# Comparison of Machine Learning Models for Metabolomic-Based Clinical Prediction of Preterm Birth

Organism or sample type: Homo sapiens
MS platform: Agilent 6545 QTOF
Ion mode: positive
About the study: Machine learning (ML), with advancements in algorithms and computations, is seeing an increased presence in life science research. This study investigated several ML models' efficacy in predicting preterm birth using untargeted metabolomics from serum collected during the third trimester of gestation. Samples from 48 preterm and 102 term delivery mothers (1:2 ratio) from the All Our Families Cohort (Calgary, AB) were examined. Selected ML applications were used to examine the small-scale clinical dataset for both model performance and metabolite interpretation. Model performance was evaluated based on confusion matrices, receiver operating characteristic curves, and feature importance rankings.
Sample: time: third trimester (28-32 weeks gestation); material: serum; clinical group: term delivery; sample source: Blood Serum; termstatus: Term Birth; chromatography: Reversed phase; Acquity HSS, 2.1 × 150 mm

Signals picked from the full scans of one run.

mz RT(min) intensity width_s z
237.109 6.28 3.4e3 5 -
205.131 6.28 9.0e2 4 -
231.098 6.28 8.4e2 10 -
291.203 6.28 7.8e2 3 -
639.391 6.29 2.6e3 8 1
186.148 6.29 8.2e2 3 -
205.083 6.29 1.8e3 4 -
355.171 6.30 1.1e3 4 -
321.130 6.31 7.5e2 4 -
267.120 6.31 3.8e3 4 1
303.119 6.32 4.5e3 3 -
281.135 6.32 2.4e3 5 1
264.156 6.32 1.2e3 4 -
241.104 6.32 8.4e2 5 -
105.033 6.32 1.4e3 4 -
291.119 6.32 1.4e3 4 -
275.124 6.32 8.2e2 4 -
227.126 6.32 6.8e2 9 -
242.174 6.33 1.5e3 3 -
239.125 6.33 1.3e3 5 -
285.166 6.33 1.1e3 4 -
223.093 6.33 2.4e3 3 -
247.093 6.33 1.6e3 4 -
149.060 6.33 9.1e2 5 -
499.249 6.34 4.1e3 4 1
303.083 6.34 3.0e3 3 1
341.156 6.34 2.8e3 4 1
261.109 6.34 3.7e3 4 -
127.111 6.34 8.0e2 4 -
133.065 6.34 7.6e2 4 -
326.981 6.35 9.2e2 4 -
217.081 6.35 7.0e2 4 -
363.215 6.36 2.1e3 4 1
126.548 6.36 7.6e2 5 -
253.104 6.36 7.0e2 11 -
353.202 6.36 1.3e3 8 -
323.145 6.36 8.4e2 18 -
209.114 6.38 3.3e3 5 1
683.416 6.38 1.3e3 8 1
279.156 6.38 1.2e3 23 -
299.144 6.38 1.1e3 4 -
230.174 6.38 7.0e2 4 -
252.156 6.39 4.0e3 3 1
235.094 6.40 3.0e3 4 1
212.163 6.40 9.4e2 3 -
375.216 6.41 1.5e3 9 -
190.086 6.41 1.2e3 4 -
130.065 6.41 9.2e2 4 -
240.156 6.41 7.5e2 9 -
279.119 6.41 9.0e2 11 -
389.249 6.44 1.9e3 7 1
397.229 6.44 1.5e3 8 2
727.442 6.44 6.9e2 7 1
134.096 6.44 2.6e3 3 1
420.198 6.44 6.5e2 6 -
293.135 6.45 2.8e3 5 -
293.194 6.45 7.4e2 5 -
243.156 6.46 4.3e3 3 1
122.096 6.46 1.5e3 5 -
192.107 6.46 1.3e3 15 -
104.038 6.46 6.4e2 16 -
105.033 6.46 9.4e2 4 -
123.044 6.46 7.8e2 3 -
309.130 6.47 1.8e3 4 -
329.156 6.47 1.1e3 7 -
495.218 6.47 8.7e2 4 -
195.099 6.47 8.6e2 5 -
341.192 6.47 1.2e3 4 -
246.242 6.48 4.4e3 3 1
268.223 6.48 7.3e2 3 -
151.111 6.48 6.7e2 16 -
340.208 6.49 3.3e3 3 -
265.103 6.49 1.1e3 7 -
241.104 6.49 9.3e2 4 -
433.275 6.49 1.8e3 7 1
419.242 6.50 1.3e3 9 -
250.141 6.50 8.8e2 5 -
478.305 6.50 6.3e2 9 -
257.135 6.51 6.5e2 6 -
339.176 6.52 2.8e3 8 1
441.255 6.52 9.3e2 9 -
214.143 6.52 7.8e2 4 -
216.195 6.52 8.9e2 3 -
477.301 6.53 2.9e3 8 -
314.231 6.53 9.5e2 8 -
302.031 6.53 8.0e2 3 -
219.174 6.54 9.7e2 5 -
347.229 6.56 9.7e2 4 -
219.097 6.56 7.8e2 6 -
237.145 6.57 3.2e3 9 -
291.119 6.57 1.4e3 4 -
522.331 6.57 9.0e2 8 -
178.099 6.58 4.2e3 3 1
235.093 6.58 1.0e3 5 -
463.268 6.58 6.8e2 7 -
205.122 6.58 1.3e3 3 -
521.327 6.59 3.5e3 9 -
121.089 6.59 2.0e3 4 -
277.176 6.59 1.1e3 4 -
267.120 6.60 3.0e3 5 1
263.124 6.60 2.5e3 7 1
236.161 6.60 8.6e2 4 -
224.127 6.61 4.6e3 5 1
565.354 6.62 4.0e3 9 1
243.158 6.62 1.8e3 4 -
261.169 6.63 1.7e3 3 1
243.159 6.63 1.7e3 5 -
287.182 6.63 1.5e3 4 -
170.575 6.63 1.3e3 3 -
171.138 6.63 1.1e3 4 -
331.207 6.63 2.3e3 7 1
305.134 6.63 2.1e3 4 1
610.383 6.63 9.0e2 9 -
214.143 6.64 9.0e2 4 -
352.172 6.64 1.7e3 4 -
285.129 6.64 8.8e2 6 -
281.135 6.65 1.6e3 5 -
609.380 6.66 3.4e3 8 -
107.967 6.66 9.8e2 48 -
269.114 6.66 6.7e2 4 -
241.176 6.67 1.1e3 3 -
209.116 6.68 2.7e3 4 1
231.098 6.68 1.6e3 4 -
135.080 6.68 8.3e2 4 -
653.406 6.69 2.7e3 9 1
331.150 6.70 1.7e3 4 1
311.145 6.70 1.1e3 9 -
313.161 6.70 3.8e3 5 -
375.234 6.71 1.9e3 6 1
285.165 6.71 1.0e3 13 -
119.085 6.72 5.2e3 4 1
360.210 6.72 1.7e3 9 -
369.149 6.73 7.6e2 3 -
271.114 6.73 3.1e3 5 1
295.150 6.74 3.6e3 5 1
697.432 6.74 1.7e3 8 1
327.176 6.75 2.7e3 11 -
247.129 6.75 1.2e3 12 -
238.142 6.75 7.0e2 3 -
301.161 6.75 7.0e2 7 -
269.171 6.76 1.3e3 4 -
382.725 6.76 8.8e2 8 2
741.459 6.76 8.5e2 9 -
207.099 6.76 8.0e2 5 -
208.132 6.76 1.3e3 5 -
340.210 6.76 9.5e2 4 -
406.218 6.77 2.7e3 9 -
382.223 6.78 2.2e3 9 1
413.177 6.78 8.9e2 4 -
237.145 6.78 3.4e3 4 -
261.108 6.78 1.7e3 4 -
419.259 6.79 1.3e3 6 1
227.125 6.79 1.1e3 5 -
323.181 6.79 1.0e3 4 -
158.153 6.79 8.4e2 3 -
237.109 6.79 2.4e3 8 1
404.237 6.79 2.0e3 8 2
334.236 6.79 1.3e3 3 -
329.191 6.79 1.1e3 7 -
112.059 6.79 9.3e2 3 -
91.546 6.79 6.7e2 3 -
142.122 6.80 9.6e2 4 -
123.080 6.82 8.5e2 14 -
249.145 6.83 3.2e3 4 1
426.250 6.83 1.9e3 9 2
217.080 6.83 1.5e3 4 -
178.122 6.83 7.7e2 4 -
277.104 6.83 3.1e3 3 1
126.548 6.83 2.0e3 4 -
211.596 6.83 1.5e3 5 -
339.176 6.83 1.4e3 6 -
183.101 6.83 8.6e2 16 -
210.146 6.83 7.7e2 4 -
345.187 6.83 6.9e2 6 -
448.263 6.84 1.7e3 8 2
457.203 6.84 1.2e3 3 1
425.212 6.84 9.7e2 4 -
292.189 6.84 2.8e3 5 1
155.106 6.84 9.5e2 5 -
219.174 6.85 9.2e2 4 -
407.220 6.85 6.4e2 8 -
271.189 6.85 2.1e3 3 1
289.200 6.85 1.3e3 3 -
184.590 6.85 1.0e3 4 -
373.152 6.85 6.5e2 3 -
205.120 6.86 1.0e3 7 -
515.244 6.86 6.9e2 4 -
407.204 6.86 6.7e2 5 -
470.778 6.86 6.5e2 7 -
164.077 6.86 2.1e3 4 -
463.285 6.86 6.2e2 6 -
277.140 6.87 2.0e3 6 -
470.276 6.88 1.3e3 7 -
501.229 6.89 1.2e3 4 1
389.213 6.89 8.4e2 8 -
308.185 6.89 7.2e2 5 -
176.104 6.89 6.9e2 10 -
337.124 6.90 3.9e3 3 1
263.161 6.90 2.8e3 4 -
264.158 6.90 1.3e3 4 -
492.289 6.90 1.0e3 8 -
473.234 6.91 1.2e3 4 -
293.171 6.91 1.2e3 14 -
301.197 6.91 2.1e3 6 1
514.302 6.91 6.6e2 8 2
262.141 6.92 1.8e3 4 -
355.171 6.92 1.0e3 4 -
215.164 6.92 8.4e2 4 -
326.051 6.92 8.2e2 5 -
295.069 6.92 7.3e2 4 -
167.065 6.92 6.3e2 4 -
271.151 6.92 2.0e3 4 1
230.174 6.92 1.3e3 4 -
545.255 6.92 9.9e2 4 -
202.120 6.92 9.6e2 3 -
443.194 6.93 4.3e3 2 1
157.122 6.93 3.7e3 3 1
195.137 6.93 2.3e3 6 -
282.100 6.93 2.0e3 4 -
203.127 6.93 1.9e3 3 -
153.091 6.93 1.9e3 4 -
302.044 6.93 1.8e3 4 -
288.154 6.93 9.7e2 4 -
471.192 6.93 9.5e2 3 -
267.156 6.93 8.0e2 6 -
323.145 6.93 7.7e2 11 -
309.060 6.93 7.0e2 4 -
180.138 6.93 6.4e2 4 -
125.096 6.94 4.3e3 4 -
132.549 6.94 4.1e3 4 -
112.036 6.94 2.3e3 4 -
142.056 6.94 2.2e3 4 -
287.080 6.94 1.5e3 4 -
91.054 6.94 1.1e3 4 -
367.171 6.94 8.1e2 7 -
465.175 6.94 7.7e2 3 -
298.073 6.94 9.3e2 3 -
133.050 6.94 7.1e2 4 -
135.080 6.95 3.5e3 4 1
223.094 6.95 2.5e3 4 1
439.192 6.95 1.9e3 4 1
198.185 6.95 1.2e3 3 -
221.074 6.95 7.8e2 4 -
144.549 6.95 7.4e2 4 -
124.036 6.95 6.9e2 4 -
107.086 6.95 2.0e3 4 -
241.119 6.95 1.7e3 4 -
423.197 6.96 4.1e3 4 1
251.161 6.96 3.7e3 11 1
218.070 6.96 6.8e2 3 -
589.282 6.97 7.3e2 4 -
270.963 6.97 7.0e2 4 -
117.009 6.97 6.4e2 5 -
137.523 6.97 2.1e3 4 -
158.154 6.97 1.1e3 3 -
283.114 6.97 8.9e2 4 -
91.007 6.97 7.3e2 55 -
279.038 6.98 2.4e3 3 -
195.065 6.98 7.8e2 4 -
193.120 6.99 3.5e3 7 -
355.208 6.99 1.3e3 4 -
268.965 6.99 7.6e2 4 -
277.130 6.99 1.3e3 3 -
337.161 7.00 4.8e3 4 1
161.552 7.01 9.9e2 3 -
209.152 7.01 6.5e2 6 -
237.109 7.02 3.3e3 5 1
265.140 7.03 1.6e3 22 -
253.140 7.03 2.1e3 6 1
186.148 7.04 5.0e3 3 1
295.114 7.04 1.8e3 5 1
169.086 7.05 6.7e2 15 -
483.255 7.05 2.8e3 4 1
535.343 7.05 1.4e3 8 -
337.197 7.05 1.2e3 4 -
173.165 7.05 1.1e3 4 -
491.317 7.05 8.3e2 7 -
447.291 7.05 6.5e2 7 -
233.114 7.06 2.5e3 5 -
128.951 7.06 1.8e3 92 -
255.098 7.06 8.1e2 4 -
119.085 7.07 1.6e3 4 -
292.189 7.07 1.3e3 3 -
142.976 7.07 1.1e3 21 -
292.151 7.08 2.6e3 4 -
230.048 7.08 1.5e3 3 -
214.180 7.08 8.7e2 7 -
151.075 7.08 8.6e2 4 -
254.172 7.08 8.1e2 5 -
245.114 7.08 7.8e2 4 -
421.182 7.08 2.8e3 3 1
623.396 7.08 2.3e3 9 1
579.369 7.08 1.9e3 9 1
189.022 7.08 1.6e3 4 -
235.027 7.08 9.4e2 4 -
221.114 7.09 2.7e3 5 1
133.064 7.09 1.8e3 4 -
291.018 7.09 9.0e2 3 -
223.130 7.10 1.3e3 6 -
274.237 7.10 9.7e2 3 -
291.119 7.10 8.7e2 5 -
279.156 7.10 5.0e3 4 1
253.104 7.10 2.8e3 4 1
191.164 7.10 6.4e2 4 -
315.177 7.11 3.6e3 3 1
101.950 7.11 1.5e3 81 -
667.422 7.11 2.3e3 8 -
285.130 7.12 1.8e3 5 1
96.960 7.12 8.0e2 78 -
211.094 7.12 6.9e2 5 -
153.127 7.12 6.8e2 4 -
327.176 7.13 2.1e3 4 1
367.218 7.13 1.9e3 9 2
585.268 7.13 8.4e2 4 -
407.202 7.13 8.1e2 5 -
668.424 7.14 6.7e2 9 -
158.962 7.15 4.3e3 87 -
186.956 7.15 1.0e3 72 -
160.956 7.15 7.2e2 28 -
341.192 7.15 3.9e3 4 1
411.244 7.15 2.6e3 9 2
711.448 7.15 1.5e3 10 -
433.759 7.15 1.2e3 9 -
389.232 7.16 2.3e3 7 2
309.130 7.16 1.2e3 3 -
121.528 7.16 6.6e2 4 -
145.065 7.17 1.4e3 4 -
295.069 7.17 1.0e3 4 -
142.041 7.17 9.0e2 4 -
455.772 7.17 8.7e2 10 -
477.785 7.17 8.0e2 10 -
270.205 7.17 7.8e2 3 -
209.115 7.17 2.3e3 4 1
205.120 7.17 1.3e3 4 -
537.301 7.17 9.7e2 3 -
117.069 7.17 8.4e2 4 -
238.103 7.17 6.6e2 3 -
284.960 7.18 1.2e3 3 -
755.474 7.18 9.6e2 10 -
203.094 7.18 6.8e2 3 -
320.182 7.18 3.5e3 4 1
239.163 7.18 2.1e3 4 1
125.096 7.18 1.4e3 4 -
286.957 7.18 1.1e3 4 -
279.119 7.18 1.1e3 9 -
185.569 7.18 8.7e2 3 -
398.108 7.18 8.6e2 5 -
609.290 7.18 7.2e2 3 -
369.122 7.18 7.1e2 3 -
227.059 7.19 4.8e3 4 1
587.308 7.19 3.8e3 2 1
359.136 7.19 2.7e3 4 1
171.102 7.19 1.9e3 4 -
381.187 7.19 1.7e3 4 1
158.153 7.19 1.6e3 4 -
329.102 7.19 1.1e3 3 -
376.127 7.19 1.1e3 4 -
292.211 7.19 9.4e2 3 -
404.125 7.19 6.5e2 5 -
381.118 7.19 6.4e2 4 -
301.197 7.20 3.4e3 5 1
455.271 7.20 2.1e3 9 -
382.143 7.20 2.0e3 4 1
328.095 7.20 1.5e3 3 -
393.187 7.20 9.3e2 5 -
169.594 7.20 7.4e2 4 -
615.306 7.20 7.3e2 3 -
221.153 7.20 6.7e2 4 -
209.048 7.20 8.9e2 4 -
264.195 7.20 8.8e2 4 -
499.798 7.20 6.8e2 10 -
300.197 7.21 1.0e3 3 -
477.284 7.21 1.7e3 10 1
321.166 7.21 1.0e3 12 -
373.218 7.22 2.1e3 6 1
648.333 7.22 1.9e3 5 1
324.213 7.22 1.4e3 4 -
499.296 7.22 1.3e3 11 -
332.653 7.22 1.0e3 3 -
353.192 7.22 1.5e3 5 -
535.286 7.22 1.5e3 4 1
252.635 7.22 1.3e3 3 -
521.311 7.22 1.2e3 9 2
626.351 7.23 2.9e3 4 1
412.283 7.23 7.6e2 4 -
285.166 7.23 7.5e2 13 -
430.293 7.23 7.4e2 3 -
160.544 7.23 6.5e2 3 -
466.314 7.23 2.8e3 4 1
488.297 7.23 2.8e3 4 1
181.085 7.24 2.1e3 4 -
313.161 7.24 1.8e3 4 -
330.263 7.24 1.2e3 3 -
543.322 7.24 8.5e2 8 2
391.207 7.24 2.4e3 4 1
223.096 7.24 2.2e3 4 1
253.104 7.24 9.9e2 4 -
263.089 7.24 6.7e2 3 -
266.145 7.25 4.4e3 3 2
217.120 7.25 2.0e3 4 -
